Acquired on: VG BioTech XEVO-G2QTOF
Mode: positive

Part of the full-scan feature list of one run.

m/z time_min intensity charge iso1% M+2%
181.045 2.41 1.7e2 - - -
279.128 2.41 1.6e2 - - -
130.004 2.41 1.5e2 - - -
221.093 2.41 4.0e2 1 23 -
111.041 2.41 2.0e2 - - -
120.080 2.41 1.3e2 - - -
147.029 2.41 1.2e2 - - -
221.601 2.42 2.0e2 - - -
147.043 2.43 1.3e2 - - -
234.110 2.44 2.8e2 - - -
202.947 2.44 1.9e2 - - -
163.038 2.44 3.0e2 - - -
299.141 2.44 2.6e2 - - -
94.043 2.44 1.3e2 - - -
158.079 2.45 2.8e2 - - -
153.052 2.45 2.1e2 - - -
426.027 2.45 1.6e2 - - -
193.071 2.46 4.0e2 - - -
175.060 2.46 3.6e2 - - -
157.047 2.46 2.9e2 - - -
113.962 2.46 1.9e2 - - -
148.062 2.46 1.4e2 - - -
371.097 2.46 3.2e2 - - -
182.980 2.46 1.6e2 - - -
202.952 2.47 3.9e2 - - -
186.952 2.47 2.4e2 - - -
605.231 2.47 2.0e2 - - -
155.032 2.47 1.5e2 - - -
727.202 2.47 1.4e2 - - -
353.083 2.47 1.2e2 - - -
130.048 2.47 2.2e2 - - -
158.076 2.47 1.9e2 - - -
135.043 2.47 1.8e2 - - -
151.035 2.47 1.6e2 - - -
516.227 2.47 1.5e2 - - -
605.245 2.48 2.1e2 - - -
111.044 2.48 1.7e2 - - -
182.960 2.48 1.4e2 - - -
411.074 2.48 2.4e2 - - -
169.978 2.48 2.3e2 - - -
102.012 2.48 2.0e2 - - -
129.055 2.48 1.5e2 - - -
365.120 2.48 1.4e2 - - -
186.958 2.49 2.0e2 - - -
327.104 2.49 1.3e2 - - -
337.090 2.49 2.0e2 - - -
181.049 2.49 1.6e2 - - -
157.011 2.49 1.6e2 - - -
211.096 2.49 1.4e2 - - -
157.050 2.50 1.8e2 - - -
98.983 2.50 1.4e2 - - -
396.125 2.50 1.3e2 - - -
139.002 2.53 1.4e2 - - -
182.985 2.53 2.6e2 - - -
179.032 2.53 3.3e2 - - -
90.507 2.53 1.4e2 - - -
156.967 2.54 1.3e2 - - -
110.019 2.54 2.8e2 - - -
169.975 2.54 2.6e2 - - -
113.963 2.54 1.4e2 - - -
154.992 2.54 1.2e2 - - -
148.059 2.54 1.8e2 - - -
137.058 2.55 1.5e2 - - -
155.069 2.55 1.3e2 - - -
170.079 2.55 1.4e2 - - -
251.131 2.56 1.4e2 - - -
220.117 2.56 1.7e2 - - -
184.986 2.56 1.2e2 - - -
139.037 2.56 3.6e2 - - -
413.088 2.56 2.2e2 - - -
112.019 2.56 1.7e2 - - -
281.100 2.56 1.5e2 - - -
212.071 2.56 1.4e2 - - -
195.064 2.57 3.6e2 - - -
186.956 2.57 3.2e2 - - -
135.102 2.57 2.8e2 - - -
339.041 2.57 1.5e2 - - -
305.098 2.57 1.4e2 - - -
709.204 2.57 1.4e2 - - -
143.038 2.58 2.1e2 - - -
141.958 2.58 3.8e2 - - -
169.978 2.58 3.1e2 - - -
113.060 2.59 2.1e2 - - -
139.001 2.59 1.8e2 - - -
428.037 2.59 1.7e2 - - -
337.106 2.59 1.3e2 - - -
179.032 2.59 1.6e2 - - -
130.047 2.59 1.6e2 - - -
102.014 2.59 1.6e2 - - -
130.049 2.60 2.1e2 - - -
179.037 2.60 1.8e2 - - -
153.127 2.60 1.6e2 - - -
984.350 2.60 1.4e2 - - -
308.091 2.60 2.0e2 - - -
315.128 2.60 1.3e2 - - -
115.074 2.60 1.4e2 - - -
129.016 2.61 2.6e2 - - -
168.069 2.61 2.5e2 - - -
341.131 2.61 1.4e2 - - -
146.119 2.61 2.7e2 - - -
182.985 2.61 2.4e2 - - -
315.134 2.61 1.6e2 - - -
94.044 2.61 1.2e2 - - -
186.953 2.62 2.8e2 - - -
154.989 2.62 1.9e2 - - -
169.087 2.62 1.3e2 - - -
111.019 2.62 3.8e2 - - -
171.992 2.62 2.4e2 - - -
135.101 2.62 1.8e2 - - -
443.229 2.62 1.6e2 - - -
157.048 2.62 1.6e2 - - -
193.072 2.62 3.0e2 - - -
112.017 2.62 1.3e2 - - -
115.077 2.62 1.3e2 - - -
193.066 2.63 1.5e2 - - -
130.007 2.63 3.1e2 - - -
206.042 2.63 2.2e2 - - -
258.135 2.63 1.7e2 - - -
128.947 2.63 3.8e2 - - -
519.146 2.63 2.4e2 - - -
169.979 2.63 2.2e2 - - -
169.082 2.63 1.7e2 - - -
474.116 2.63 1.5e2 - - -
202.950 2.64 3.8e2 - - -
141.957 2.64 2.8e2 - - -
519.156 2.64 2.2e2 - - -
229.151 2.64 1.3e2 - - -
149.928 2.65 1.3e2 - - -
137.060 2.65 3.7e2 - - -
721.173 2.65 2.3e2 - - -
804.129 2.65 2.2e2 - - -
454.167 2.67 4.0e2 - - -
142.085 2.67 3.2e2 - - -
135.079 2.67 2.5e2 - - -
1418.373 2.67 2.4e2 - - -
736.645 2.67 2.3e2 - - -
735.674 2.67 2.1e2 - - -
499.107 2.67 2.1e2 - - -
724.212 2.67 2.0e2 - - -
723.194 2.67 1.7e2 - - -
805.146 2.67 1.4e2 - - -
1063.311 2.67 1.2e2 - - -
724.205 2.70 3.2e2 - - -
723.181 2.70 2.3e2 - - -
169.981 2.70 1.4e2 - - -
448.199 2.72 3.8e2 - - -
745.144 2.74 1.3e2 - - -
803.151 2.75 2.6e2 1 52 -
727.199 2.76 4.0e2 - - -
402.577 2.76 4.0e2 2 43 -
728.199 2.76 3.4e2 - - -
287.115 2.76 2.7e2 - - -
762.116 2.76 2.5e2 - - -
166.087 2.76 2.0e2 - - -
735.642 2.76 1.8e2 - - -
736.183 2.76 1.6e2 - - -
706.182 2.76 1.5e2 - - -
808.098 2.77 3.0e2 - - -
403.073 2.77 1.7e2 - - -
175.056 2.77 1.3e2 - - -
728.218 2.79 1.6e2 - - -
157.047 2.79 1.3e2 - - -
146.060 2.80 4.2e2 - - -
914.294 2.80 2.0e2 - - -
102.013 2.80 1.8e2 - - -
320.170 2.80 1.5e2 - - -
519.145 2.81 2.0e2 - - -
403.579 2.81 1.8e2 - - -
175.061 2.81 1.5e2 - - -
273.063 2.84 3.4e2 - - -
734.653 2.84 1.6e2 2 61 -
725.189 2.85 1.9e2 - - -
659.169 2.85 1.3e2 - - -
1089.748 2.86 3.4e2 - - -
1415.366 2.86 2.5e2 1 55 -
535.142 2.86 2.3e2 - - -
724.202 2.86 2.0e2 - - -
720.685 2.86 1.9e2 - - -
531.112 2.86 1.8e2 - - -
143.038 2.86 1.7e2 - - -
341.063 2.87 2.5e2 - - -
745.150 2.87 1.8e2 - - -
659.157 2.87 1.4e2 - - -
735.648 2.89 4.0e2 2 112 -
1418.388 2.89 3.9e2 - - -
737.667 2.89 2.7e2 - - -
1415.410 2.89 1.8e2 - - -
735.139 2.89 1.5e2 - - -
488.142 2.89 1.2e2 - - -
693.214 2.90 3.9e2 - - -
723.176 2.90 2.7e2 - - -
762.106 2.90 2.6e2 - - -
736.172 2.90 2.0e2 - - -
736.646 2.90 1.9e2 2 75 -
745.131 2.90 1.6e2 - - -
1419.373 2.90 1.4e2 - - -
531.129 2.91 1.5e2 - - -
852.110 2.92 1.9e2 - - -
171.997 2.92 1.5e2 - - -
245.086 2.92 1.4e2 - - -
169.086 2.92 1.3e2 - - -
720.165 2.92 1.2e2 - - -
130.051 2.94 1.4e2 - - -
143.039 2.94 1.3e2 - - -
139.039 2.97 3.6e2 - - -
393.060 2.97 3.2e2 - - -
354.098 2.97 3.0e2 - - -
223.134 2.97 2.0e2 - - -
337.099 2.98 3.8e2 - - -
205.122 2.98 2.6e2 - - -
327.106 2.98 2.4e2 - - -
157.050 2.98 1.6e2 - - -
149.931 2.98 1.4e2 - - -
371.095 2.98 1.2e2 - - -
130.968 2.99 3.9e2 - - -
396.119 2.99 1.6e2 - - -
129.016 2.99 1.4e2 - - -
127.072 2.99 1.2e2 - - -
356.106 3.00 2.7e2 - - -
747.155 3.00 2.4e2 - - -
129.052 3.00 1.4e2 - - -
393.069 3.00 1.3e2 - - -
594.262 3.00 3.1e2 - - -
577.168 3.00 1.7e2 - - -
515.127 3.01 2.9e2 - - -
613.172 3.01 2.8e2 1 52 21
387.204 3.01 2.4e2 - - -
186.955 3.01 2.3e2 - - -
130.009 3.01 2.2e2 - - -
213.113 3.01 1.5e2 - - -
517.145 3.01 3.4e2 - - -
692.204 3.01 2.2e2 - - -
129.020 3.01 2.1e2 - - -
179.040 3.01 1.8e2 - - -
265.148 3.01 1.2e2 - - -
347.128 3.02 3.3e2 - - -
295.058 3.02 2.0e2 - - -
199.987 3.02 1.6e2 - - -
154.990 3.02 1.4e2 - - -
225.152 3.02 1.4e2 - - -
161.058 3.02 1.2e2 - - -
102.012 3.02 1.2e2 - - -
110.020 3.02 2.5e2 - - -
111.019 3.02 2.3e2 - - -
150.075 3.02 2.0e2 - - -
130.047 3.02 1.4e2 - - -
279.134 3.02 1.2e2 - - -
710.218 3.03 3.9e2 - - -
169.977 3.03 2.1e2 - - -
169.081 3.03 2.1e2 - - -
186.960 3.03 1.7e2 - - -
535.145 3.03 1.6e2 - - -
113.962 3.04 1.4e2 - - -
747.134 3.06 3.0e2 - - -
397.066 3.06 1.7e2 - - -
1087.250 3.07 3.0e2 - - -
913.204 3.07 2.8e2 - - -
129.055 3.07 2.2e2 - - -
762.106 3.11 4.0e2 - - -
747.160 3.11 3.2e2 - - -
731.182 3.11 2.6e2 - - -
764.127 3.11 2.1e2 - - -
157.047 3.11 2.0e2 - - -
449.035 3.11 1.9e2 - - -
180.040 3.11 1.8e2 - - -
748.173 3.11 1.8e2 - - -
720.186 3.11 1.6e2 - - -
1064.313 3.11 1.6e2 - - -
1116.172 3.11 1.6e2 - - -
551.626 3.11 1.4e2 - - -
173.127 3.11 1.3e2 - - -
111.042 3.11 1.3e2 - - -
153.090 3.12 3.0e2 - - -
148.059 3.12 2.3e2 - - -
762.134 3.12 1.8e2 - - -
171.099 3.14 4.0e2 - - -
371.108 3.14 3.6e2 - - -
498.012 3.14 2.7e2 - - -
461.228 3.14 2.4e2 1 43 -
374.075 3.14 1.8e2 - - -
427.158 3.14 1.5e2 - - -
193.070 3.14 1.3e2 - - -
344.120 3.15 3.6e2 - - -
597.174 3.15 3.4e2 - - -
693.205 3.15 2.7e2 - - -
757.217 3.16 2.7e2 - - -
449.117 3.16 2.1e2 - - -
157.053 3.16 1.5e2 - - -
141.959 3.17 2.0e2 - - -
145.048 3.17 1.6e2 - - -
495.219 3.18 1.6e2 - - -
127.073 3.18 1.4e2 - - -
149.930 3.18 1.3e2 - - -
535.149 3.19 4.0e2 1 39 -
325.071 3.19 3.0e2 - - -
607.145 3.19 2.6e2 - - -
169.975 3.19 2.5e2 - - -
510.271 3.19 2.1e2 - - -
871.231 3.19 1.6e2 - - -
181.087 3.19 1.3e2 - - -
343.086 3.20 2.0e2 - - -
535.127 3.20 2.0e2 - - -
723.213 3.20 1.7e2 - - -
675.192 3.20 1.4e2 - - -
440.156 3.20 2.2e2 - - -
167.107 3.20 1.6e2 - - -
707.200 3.20 1.5e2 - - -
127.077 3.21 2.2e2 - - -
130.048 3.21 1.8e2 - - -
872.235 3.21 1.5e2 - - -
366.167 3.21 1.4e2 - - -
130.965 3.21 3.4e2 - - -
167.104 3.21 1.6e2 - - -
89.506 3.21 1.5e2 - - -
871.217 3.21 1.4e2 - - -
177.053 3.21 1.2e2 - - -
189.127 3.24 2.8e2 - - -
322.152 3.24 1.6e2 - - -
112.017 3.24 1.5e2 - - -
128.950 3.25 3.5e2 - - -
130.968 3.25 2.3e2 - - -
387.203 3.25 2.1e2 - - -
210.152 3.25 2.1e2 - - -
209.152 3.25 1.9e2 - - -
200.128 3.25 1.4e2 - - -
127.074 3.26 2.8e2 - - -
182.984 3.26 1.6e2 - - -
456.075 3.27 1.8e2 - - -
113.963 3.27 1.6e2 - - -
85.028 3.27 1.3e2 - - -
322.145 3.27 1.3e2 - - -
517.141 3.28 2.9e2 - - -
515.113 3.28 2.2e2 - - -
405.163 3.28 2.4e2 - - -
164.044 3.28 1.9e2 - - -
461.135 3.29 2.6e2 - - -
183.103 3.29 1.3e2 - - -
147.115 3.29 1.3e2 - - -
143.039 3.29 1.2e2 - - -
147.119 3.30 1.4e2 - - -
343.083 3.30 2.2e2 - - -
484.201 3.30 1.5e2 - - -
153.087 3.30 1.5e2 - - -
478.660 3.31 3.1e2 - - -
206.081 3.31 2.2e2 - - -
171.101 3.31 1.5e2 - - -
535.154 3.31 1.4e2 - - -
133.063 3.31 1.4e2 - - -
371.232 3.31 2.2e2 - - -
154.988 3.31 2.0e2 - - -
424.174 3.31 1.6e2 - - -
148.058 3.31 1.5e2 - - -
197.114 3.31 1.4e2 - - -
596.182 3.32 1.8e2 - - -
515.131 3.32 1.3e2 - - -
871.232 3.32 2.1e2 - - -
408.638 3.32 1.6e2 - - -
405.159 3.32 1.3e2 - - -
167.106 3.33 1.6e2 - - -
171.994 3.33 1.3e2 - - -
130.011 3.33 2.3e2 - - -
147.045 3.33 2.1e2 - - -
110.019 3.34 3.6e2 - - -
186.957 3.34 1.8e2 - - -
548.173 3.34 1.8e2 - - -
202.948 3.34 1.7e2 - - -
225.150 3.34 1.5e2 - - -
153.092 3.35 2.0e2 - - -
182.983 3.35 1.7e2 - - -
709.224 3.35 1.6e2 - - -
128.951 3.36 3.1e2 - - -
578.255 3.36 2.4e2 - - -
534.199 3.36 2.4e2 - - -
147.931 3.36 1.8e2 - - -
697.161 3.36 1.4e2 - - -
495.243 3.36 1.2e2 - - -
707.186 3.36 3.0e2 1 55 -
212.166 3.36 2.2e2 - - -
169.123 3.36 1.3e2 - - -
1116.215 3.39 4.1e2 - - -
173.131 3.39 4.0e2 - - -
427.168 3.39 3.3e2 - - -
710.205 3.39 2.6e2 - - -
747.151 3.39 1.9e2 - - -
175.059 3.41 3.4e2 - - -
129.054 3.41 2.8e2 - - -
145.025 3.42 2.7e2 - - -
528.280 3.42 2.3e2 - - -
200.125 3.42 2.2e2 - - -
425.057 3.42 1.9e2 - - -
151.037 3.42 1.3e2 - - -
590.275 3.43 1.8e2 - - -
175.074 3.44 2.8e2 - - -
342.131 3.44 1.6e2 - - -
148.060 3.45 3.0e2 - - -
165.131 3.45 2.2e2 - - -
95.083 3.46 3.0e2 - - -
119.084 3.46 2.9e2 - - -
165.123 3.46 2.3e2 - - -
430.231 3.46 2.0e2 - - -
